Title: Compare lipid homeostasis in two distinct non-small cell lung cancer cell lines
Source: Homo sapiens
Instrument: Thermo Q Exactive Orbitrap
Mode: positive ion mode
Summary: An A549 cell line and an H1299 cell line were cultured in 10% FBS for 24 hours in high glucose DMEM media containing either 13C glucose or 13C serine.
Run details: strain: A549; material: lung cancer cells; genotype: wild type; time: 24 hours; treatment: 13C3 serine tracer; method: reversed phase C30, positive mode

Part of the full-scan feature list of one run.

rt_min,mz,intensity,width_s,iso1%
29.60,1311.190,2.3e5,20,-
29.60,719.674,1.7e5,6,-
29.61,720.625,2.4e5,25,-
29.61,300.232,1.9e5,9,-
29.61,566.087,1.7e5,14,-
29.61,757.696,1.7e5,8,-
29.63,439.212,1.9e5,37,-
29.63,519.907,1.8e5,14,-
29.64,830.771,3.2e5,50,-
29.64,919.880,2.0e5,20,-
29.64,770.716,1.8e5,11,-
29.66,730.571,4.2e5,18,-
29.66,1020.991,2.9e5,8,88
29.66,1312.193,2.3e5,5,-
29.66,621.602,1.8e5,13,-
29.67,709.613,3.0e5,10,-
29.67,223.064,2.0e5,28,-
29.68,390.068,2.3e5,18,-
29.68,813.715,2.1e5,24,-
29.70,433.343,2.1e5,25,-
29.70,655.578,1.8e5,23,-
29.71,282.279,8.7e5,546,-
29.71,728.703,5.6e5,62,-
29.71,1008.962,1.8e5,6,-
29.73,400.254,2.7e5,30,-
29.73,697.589,1.7e5,12,-
29.73,355.299,1.7e5,16,-
29.74,437.346,2.7e5,50,-
29.74,498.285,2.3e5,55,-
29.74,726.611,1.9e5,21,-
29.77,297.082,1.8e5,16,-
29.78,1007.863,2.7e5,9,-
29.78,716.692,2.4e5,12,-
29.78,525.470,2.1e5,32,-
29.78,521.510,1.9e5,8,-
29.78,1312.194,1.7e5,4,-
29.78,384.207,1.7e5,21,-
29.80,498.471,5.1e5,97,-
29.80,404.235,5.0e5,66,-
29.80,715.634,3.4e5,40,-
29.80,684.542,2.4e5,32,-
29.80,548.929,2.1e5,9,-
29.81,679.670,2.7e5,31,-
29.81,272.223,2.5e5,6,-
29.81,764.678,2.3e5,52,-
29.81,1269.141,1.8e5,8,-
29.81,770.716,1.8e5,22,-
29.83,539.312,3.2e5,36,-
29.83,799.739,1.9e5,11,-
29.84,362.225,7.9e5,456,-
29.84,643.579,2.4e5,37,-
29.84,555.251,2.4e5,12,-
29.84,815.736,2.4e5,15,-
29.85,788.723,3.7e5,8,-
29.85,606.469,2.9e5,13,-
29.85,254.081,2.1e5,75,-
29.88,724.730,2.8e5,40,-
29.88,259.190,2.1e5,5,-
29.88,463.309,2.0e5,10,-
29.88,1057.968,1.9e5,10,-
29.90,392.264,5.2e5,100,-
29.90,355.288,4.1e5,52,-
29.90,577.949,2.1e5,7,-
29.90,384.274,2.1e5,13,-
29.90,712.642,2.0e5,14,-
29.90,789.727,2.0e5,21,-
29.90,755.742,1.8e5,6,-
29.90,408.286,1.8e5,18,-
29.91,498.400,3.2e5,81,-
29.91,651.667,2.1e5,17,-
29.92,773.692,2.9e5,148,-
29.92,672.489,2.6e5,10,-
29.94,659.628,4.6e5,8,-
29.94,495.274,4.5e5,47,-
29.94,786.744,2.7e5,102,-
29.94,851.621,2.2e5,8,-
29.95,492.332,2.8e5,106,-
29.95,387.345,1.8e5,3,-
29.95,593.569,1.7e5,15,-
29.97,421.201,4.5e5,172,-
29.97,664.510,2.0e5,25,-
29.98,787.746,1.9e5,8,-
29.98,789.612,1.9e5,4,-
30.00,897.654,3.4e5,19,-
30.00,554.348,2.7e5,16,-
30.00,720.624,1.8e5,7,-
30.01,279.159,2.6e5,6,-
30.01,525.470,2.4e5,28,-
30.01,371.101,2.3e5,15,-
30.01,312.253,2.1e5,108,-
30.01,409.198,1.7e5,29,-
30.02,466.380,1.9e5,49,-
30.02,338.175,1.8e5,14,-
30.04,789.727,2.0e5,3,-
30.04,577.949,1.8e5,6,-
30.04,711.688,1.7e5,23,-
30.04,393.268,1.7e5,15,-
30.04,384.207,1.7e5,14,-
30.05,365.302,2.0e5,61,-
30.05,755.743,1.7e5,6,-
30.07,716.692,2.6e5,24,-
30.08,392.287,3.9e5,7,-
30.08,283.175,1.9e5,42,-
30.11,739.598,7.2e5,13,-
30.11,547.288,5.7e5,107,-
30.11,386.342,5.6e5,234,-
30.11,688.663,5.2e5,6,-
30.11,1250.136,5.0e5,26,-
30.11,672.612,4.5e5,124,-
30.11,680.481,3.0e5,19,-
30.11,919.881,2.9e5,8,-
30.11,726.611,2.6e5,14,-
30.11,696.649,2.3e5,12,-
30.11,881.659,1.8e5,5,-
30.11,589.567,1.7e5,7,-
30.11,442.301,1.7e5,6,-
30.12,787.710,2.4e5,73,-
30.12,720.625,2.1e5,16,-
30.14,330.163,2.2e5,39,-
30.14,751.633,1.9e5,10,-
30.15,660.603,5.3e5,212,-
30.15,738.745,3.8e5,8,-
30.15,802.703,3.5e5,25,-
30.15,922.703,3.3e5,19,-
30.15,519.907,2.6e5,8,-
30.15,851.620,2.4e5,6,-
30.15,585.535,1.9e5,8,-
30.15,557.445,1.8e5,7,-
30.16,730.571,6.6e5,13,-
30.16,995.912,5.9e5,8,-
30.16,442.337,4.6e5,11,-
30.16,786.708,4.5e5,51,-
30.16,490.384,3.8e5,16,-
30.16,1056.964,3.6e5,45,59
30.16,740.602,3.6e5,19,-
30.16,606.468,3.3e5,38,-
30.16,952.889,3.3e5,58,-
30.16,1027.960,3.0e5,30,-
30.16,962.736,2.9e5,26,-
30.16,1311.190,2.8e5,8,-
30.16,1007.864,2.5e5,21,-
30.16,439.212,2.4e5,14,-
30.16,778.721,2.1e5,10,-
30.16,422.204,2.0e5,21,-
30.16,1020.778,2.0e5,16,-
30.16,613.567,2.0e5,8,-
30.16,1040.968,1.9e5,6,-
30.16,769.719,1.8e5,11,-
30.16,493.479,1.8e5,14,-
30.18,1269.141,2.4e5,19,-
30.18,444.280,2.3e5,13,-
30.18,1246.163,2.3e5,24,-
30.18,593.569,1.9e5,8,-
30.19,646.632,3.9e5,31,-
30.19,813.716,3.0e5,74,-
30.19,404.245,2.5e5,13,-
30.19,789.726,1.8e5,22,-
30.21,479.320,2.9e5,49,-
30.21,548.928,2.6e5,18,-
30.21,606.969,2.4e5,10,-
30.22,528.375,1.7e5,6,-
30.22,1312.193,1.7e5,8,-
30.23,514.307,2.3e5,16,-
30.23,433.343,2.0e5,7,-
30.23,770.717,1.8e5,12,-
30.25,812.706,2.6e5,104,-
30.25,389.382,1.8e5,20,-
30.26,697.588,2.9e5,46,-
30.26,315.253,2.0e5,36,-
30.28,452.243,2.2e5,61,-
30.28,782.696,1.8e5,8,-
30.29,798.691,3.2e5,87,-
30.29,712.642,2.2e5,19,-
30.29,355.299,2.0e5,21,-
30.30,919.880,2.2e5,14,-
30.32,803.705,2.1e5,42,-
30.32,696.647,2.0e5,18,-
30.32,629.561,1.9e5,30,-
30.33,799.739,2.0e5,6,-
30.33,1312.191,1.9e5,7,-
30.35,688.605,1.9e5,19,-
30.36,421.322,3.6e5,19,-
30.38,565.537,3.5e5,23,-
30.38,695.694,2.2e5,27,-
30.38,1269.139,2.1e5,6,-
30.40,537.506,4.2e5,5,-
30.40,740.602,2.5e5,14,-
30.40,847.654,2.2e5,39,-
30.40,233.111,1.8e5,37,-
30.40,498.363,1.7e5,14,-
30.42,385.329,5.7e5,162,-
30.42,730.571,5.0e5,9,-
30.42,787.710,1.9e5,8,-
30.42,577.949,1.8e5,8,-
30.43,356.228,2.3e5,41,-
30.45,680.579,1.8e5,18,-
30.47,651.641,2.2e5,26,-
30.47,514.307,2.1e5,7,-
30.47,510.477,2.0e5,10,-
30.49,519.907,2.2e5,17,-
30.49,716.602,2.0e5,15,-
30.50,417.377,2.5e5,47,-
30.52,797.723,2.8e5,52,-
30.52,1014.948,2.5e5,8,-
30.52,609.593,2.3e5,94,-
30.53,776.685,2.8e5,59,-
30.54,677.692,1.9e5,8,-
30.54,665.012,1.8e5,3,-
30.56,711.640,4.9e5,17,39
30.56,1056.964,3.1e5,68,-
30.56,674.591,2.5e5,105,-
30.56,1311.189,2.4e5,8,-
30.56,720.624,2.3e5,13,-
30.56,525.470,1.9e5,20,-
30.56,463.309,1.9e5,19,-
30.56,355.299,1.9e5,19,-
30.56,905.699,1.8e5,17,-
30.56,585.536,1.8e5,9,-
30.57,756.698,3.2e5,50,-
30.57,727.689,2.4e5,8,-
30.59,643.604,3.1e5,10,-
30.59,542.390,1.9e5,12,-
30.60,325.310,8.1e5,478,-
30.60,800.724,5.4e5,118,-
30.60,635.489,2.9e5,9,-
30.60,371.101,1.9e5,15,-
30.62,240.251,4.8e5,94,-
30.62,716.692,3.0e5,11,-
30.62,424.212,2.3e5,20,-
30.63,548.929,2.4e5,17,-
30.63,388.219,2.3e5,61,-
30.63,613.567,2.0e5,11,-
30.64,635.990,2.4e5,7,-
30.64,732.546,2.3e5,54,-
30.64,1041.927,2.2e5,14,-
30.64,789.727,2.1e5,8,-
30.64,326.313,2.1e5,17,-
30.64,787.710,1.9e5,6,-
30.64,593.569,1.9e5,9,-
30.66,777.720,3.6e5,16,-
30.66,789.612,2.9e5,26,-
30.67,750.689,3.4e5,85,-
30.69,772.692,2.8e5,47,-
30.69,803.706,2.0e5,5,-
30.69,493.479,1.9e5,24,-
30.69,399.347,1.8e5,19,-
30.70,259.190,2.3e5,66,-
30.73,952.888,3.7e5,7,-
30.74,415.332,1.8e5,10,-
30.76,223.064,2.9e5,8,-
30.76,789.727,2.2e5,8,-
30.76,396.420,2.2e5,4,-
30.76,297.082,2.1e5,10,-
30.76,847.654,2.0e5,11,-
30.76,232.097,2.0e5,57,-
30.77,938.698,2.1e5,28,-
30.78,919.880,1.8e5,13,-
30.78,577.949,1.8e5,14,-
30.80,818.729,1.8e5,4,-
30.80,389.382,1.7e5,16,-
30.81,815.779,2.1e5,8,-
30.83,680.579,1.8e5,10,-
30.84,430.389,2.4e5,40,-
30.85,739.598,6.4e5,46,-
30.85,730.572,5.1e5,9,-
30.85,665.461,2.8e5,131,-
30.85,674.505,2.6e5,53,-
30.85,384.207,2.2e5,25,-
30.85,433.343,2.1e5,60,-
30.85,476.373,1.8e5,8,-
30.85,439.212,1.8e5,30,-
30.85,739.741,1.8e5,6,-
30.87,513.304,8.0e5,413,-
30.87,740.703,7.9e5,9,-
30.87,734.667,7.7e5,436,-
30.87,371.204,7.5e5,433,-
30.87,797.687,5.8e5,7,-
30.87,387.216,5.7e5,261,-
30.87,1000.873,3.8e5,15,-
30.87,812.706,3.4e5,8,-
30.87,715.634,3.2e5,13,-
30.87,773.731,3.1e5,35,-
30.87,409.198,3.0e5,7,-
30.87,726.610,3.0e5,26,-
30.87,851.620,2.4e5,8,-
30.87,615.488,2.3e5,6,-
30.87,1014.952,2.3e5,21,-
30.87,1027.960,2.3e5,17,-
30.87,369.383,2.2e5,36,-
30.87,613.567,2.2e5,7,-
30.87,498.285,2.1e5,35,-
30.87,549.542,2.0e5,5,-
30.87,725.733,1.9e5,10,-
30.87,422.204,1.8e5,7,-
30.88,720.625,1.9e5,12,-
30.88,663.582,1.7e5,8,-
30.90,846.651,4.6e5,39,51
30.90,716.692,2.6e5,28,-
30.90,518.260,2.4e5,52,-
30.90,1312.193,2.4e5,11,-
30.90,593.569,2.0e5,14,-
30.90,283.282,1.9e5,13,-
30.90,690.642,1.9e5,13,-
30.90,553.501,1.8e5,19,-
30.90,1008.963,1.8e5,10,-
30.91,1043.952,8.7e5,183,-
30.91,478.316,8.4e5,396,-
30.91,698.647,7.1e5,375,-
30.91,639.631,6.4e5,95,-
30.91,577.447,4.5e5,9,-
30.91,740.603,4.3e5,13,-
30.91,723.708,4.3e5,14,-
30.91,616.462,4.1e5,23,-
30.91,558.421,3.8e5,21,-
30.91,962.735,3.8e5,6,-
30.91,817.722,3.7e5,59,-
30.91,405.227,3.2e5,18,-
30.91,706.638,2.4e5,8,-
30.91,370.351,2.3e5,78,-
30.91,643.578,2.3e5,30,-
30.91,727.645,1.9e5,6,-
30.91,338.175,1.7e5,25,-
30.92,606.468,3.5e5,19,-
30.92,467.262,2.2e5,64,-
30.92,525.470,1.9e5,36,-
30.92,433.330,1.9e5,30,-
30.92,466.379,1.7e5,13,-
30.94,646.632,4.4e5,10,-
30.94,789.612,3.0e5,8,-
30.94,479.392,2.2e5,60,-
30.94,492.404,1.8e5,9,-
30.94,655.578,1.8e5,16,-
30.95,740.577,3.0e5,25,-
30.95,764.678,2.7e5,16,-
30.97,770.715,2.2e5,27,-
30.97,815.778,1.9e5,9,-
30.98,265.252,4.4e5,59,-
30.98,587.551,3.2e5,14,-
31.00,461.290,5.3e5,22,-
31.00,404.235,4.6e5,47,-
31.00,421.299,2.7e5,19,-
31.00,1311.188,2.7e5,32,-
31.01,987.888,4.4e5,21,-
31.01,757.697,3.2e5,24,-
31.01,721.584,2.4e5,23,-
31.01,1057.967,2.0e5,58,-
31.01,514.307,1.8e5,31,-
31.02,664.510,2.8e5,5,-
31.02,673.529,2.3e5,45,-
31.02,803.705,2.0e5,37,-
31.04,789.726,2.4e5,14,-
31.04,384.274,2.0e5,23,-
31.07,442.301,2.2e5,17,-
31.07,652.644,1.8e5,8,-
31.09,730.570,4.9e5,12,-
31.09,796.711,3.6e5,14,-
31.09,651.667,3.0e5,68,-
31.09,1246.162,2.8e5,5,-
31.09,782.696,2.4e5,17,-
31.09,396.420,2.1e5,10,-
31.11,519.908,2.2e5,13,-
31.11,719.675,1.7e5,9,-
31.15,507.351,4.2e5,8,-
31.15,367.269,2.2e5,50,-
31.15,998.922,1.9e5,10,-
31.16,1041.928,2.8e5,15,-
31.16,437.345,2.3e5,54,-
31.16,722.528,1.9e5,8,-
31.19,341.305,2.5e5,37,-
31.19,481.472,2.0e5,12,-
31.19,718.646,1.7e5,7,-
31.21,408.285,3.0e5,12,-
31.21,763.704,2.7e5,66,-
31.21,680.481,2.6e5,19,-
31.21,715.634,2.4e5,19,-
31.21,440.358,2.0e5,25,-
31.21,695.694,1.9e5,15,-
31.21,269.247,1.8e5,26,-
31.21,393.267,1.8e5,11,-
31.22,1027.912,5.3e5,15,-
31.22,1007.863,3.2e5,63,-
31.22,643.578,1.8e5,25,-
31.24,275.164,2.6e5,11,-
31.25,787.709,2.4e5,35,-
31.25,430.389,2.0e5,11,-
31.26,444.280,2.1e5,52,-
31.28,797.723,3.5e5,85,-
31.28,905.699,2.2e5,28,-
31.28,1020.776,1.9e5,8,-
31.28,734.696,1.8e5,9,-
31.29,452.243,2.0e5,17,-
31.32,798.691,2.5e5,33,-
31.33,211.031,5.5e5,188,-
31.33,387.345,1.9e5,16,-
31.35,966.868,4.3e5,35,-
31.35,859.685,2.4e5,45,-
31.35,1247.166,2.3e5,10,-
31.35,433.330,1.7e5,16,-
31.36,279.093,5.5e5,104,-
31.36,937.695,3.4e5,18,-
